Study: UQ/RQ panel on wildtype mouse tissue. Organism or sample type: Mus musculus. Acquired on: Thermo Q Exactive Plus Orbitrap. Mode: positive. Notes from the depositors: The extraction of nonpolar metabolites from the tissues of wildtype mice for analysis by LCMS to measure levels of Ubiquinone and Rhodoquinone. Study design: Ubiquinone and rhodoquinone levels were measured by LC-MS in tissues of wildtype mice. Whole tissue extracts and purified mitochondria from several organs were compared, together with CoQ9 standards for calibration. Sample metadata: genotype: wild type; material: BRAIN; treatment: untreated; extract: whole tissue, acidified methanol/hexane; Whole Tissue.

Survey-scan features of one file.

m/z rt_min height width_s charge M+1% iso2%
853.724 9.95 1.5e5 1 1 58 -
885.787 9.95 1.4e5 1 - - -
879.744 9.95 1.4e5 1 - - -
600.509 9.95 1.3e5 30 - - -
607.392 9.95 1.3e5 1 1 54 -
872.770 9.95 1.3e5 1 - - -
898.782 9.95 1.1e5 1 - - -
847.627 9.95 1.1e5 1 - - -
903.588 9.95 1.0e5 1 - - -
788.543 9.96 3.8e5 3 - - -
885.567 9.97 1.1e5 3 - - -
740.523 9.98 1.7e6 36 1 47 -
828.542 9.99 1.1e5 2 - - -
663.454 9.99 5.5e6 1 - - -
873.642 9.99 2.5e5 2 1 45 13
949.606 9.99 1.4e5 1 - - -
619.527 10.01 1.1e5 6 1 29 -
812.542 10.01 4.4e5 14 - - -
645.547 10.01 1.1e5 4 1 41 23
664.459 10.02 2.5e6 1 1 26 5
680.481 10.02 8.1e5 1 1 44 12
620.439 10.02 6.4e5 1 1 37 8
603.412 10.02 4.2e5 3 1 40 9
708.495 10.02 3.6e5 1 1 42 10
647.438 10.02 3.3e5 1 1 47 10
881.760 10.02 2.3e5 1 1 62 -
685.437 10.02 2.3e5 1 1 44 11
636.449 10.02 2.2e5 1 - - -
873.644 10.02 2.0e5 1 1 53 -
883.775 10.02 2.0e5 1 1 54 -
872.772 10.02 1.8e5 1 - - -
625.394 10.02 1.7e5 1 1 34 -
691.462 10.02 1.7e5 3 1 50 15
900.801 10.02 1.6e5 1 - - -
876.802 10.02 1.5e5 1 - - -
669.420 10.02 1.4e5 1 1 35 -
898.783 10.02 1.4e5 1 1 61 -
949.608 10.02 1.4e5 1 1 56 -
875.795 10.02 1.4e5 1 - - -
643.360 10.02 1.3e5 1 - - -
879.744 10.02 1.2e5 1 1 49 -
853.725 10.02 1.2e5 1 1 60 -
722.506 10.02 1.2e5 1 1 72 -
848.777 10.02 1.1e5 1 1 55 -
877.592 10.02 1.1e5 1 - - -
902.818 10.02 1.0e5 1 - - -
672.444 10.02 9.8e4 1 - - -
617.513 10.02 1.1e5 4 - - -
763.499 10.02 1.1e5 3 - - -
786.496 10.03 3.8e5 4 1 51 -
856.573 10.03 9.3e4 4 - - -
850.562 10.03 3.2e5 2 1 48 11
881.511 10.03 2.7e5 4 1 51 22
802.580 10.03 1.5e5 3 - - -
831.572 10.03 1.4e5 4 - - -
907.521 10.03 1.1e5 4 1 77 -
762.482 10.03 1.0e5 2 - - -
902.467 10.03 9.9e4 1 1 90 -
858.523 10.03 6.9e5 4 1 60 29
880.505 10.03 2.7e5 4 - - -
909.543 10.03 2.1e5 4 1 56 -
824.549 10.03 1.6e5 3 1 46 24
756.554 10.04 8.8e5 4 1 45 -
770.506 10.04 8.0e5 4 1 51 -
804.556 10.04 6.6e5 4 1 49 -
918.545 10.04 3.7e5 3 1 48 -
892.521 10.04 1.5e5 2 1 45 -
788.516 10.04 4.8e5 6 - - -
830.571 10.04 3.0e5 4 - - -
828.555 10.04 3.0e5 4 1 54 -
818.569 10.04 1.1e5 5 - - -
793.522 10.04 1.1e5 1 - - -
854.586 10.04 9.7e4 2 - - -
763.597 10.05 1.7e5 3 - - -
876.564 10.05 1.0e5 8 - - -
890.634 10.06 9.2e4 11 1 60 -
773.521 10.06 9.8e4 1 - - -
798.539 10.06 5.5e5 2 1 45 20
820.516 10.06 1.3e5 2 1 45 29
844.533 10.07 9.0e4 2 1 49 77
874.494 10.07 1.1e5 4 1 60 -
828.562 10.09 9.5e4 3 - - -
663.454 10.12 2.1e6 7 1 50 14
873.640 10.15 1.4e5 16 - - -
626.522 10.16 1.3e5 40 - - -
607.510 10.18 1.0e5 6 - - -
749.531 10.19 2.9e6 44 - - -
767.541 10.19 1.1e6 38 - - -
812.593 10.20 2.5e5 5 - - -
798.549 10.20 9.9e4 1 - - -
748.528 10.20 5.9e6 43 - - -
766.537 10.20 2.2e6 46 - - -
625.518 10.20 2.8e5 58 - - -
798.559 10.21 1.0e5 4 - - -
798.551 10.27 9.7e4 2 - - -
812.593 10.29 2.3e5 5 - - -
798.556 10.31 9.2e4 4 - - -
763.600 10.33 2.7e5 85 - - -
607.501 10.33 1.2e5 24 - - -
812.592 10.39 2.2e5 3 - - -
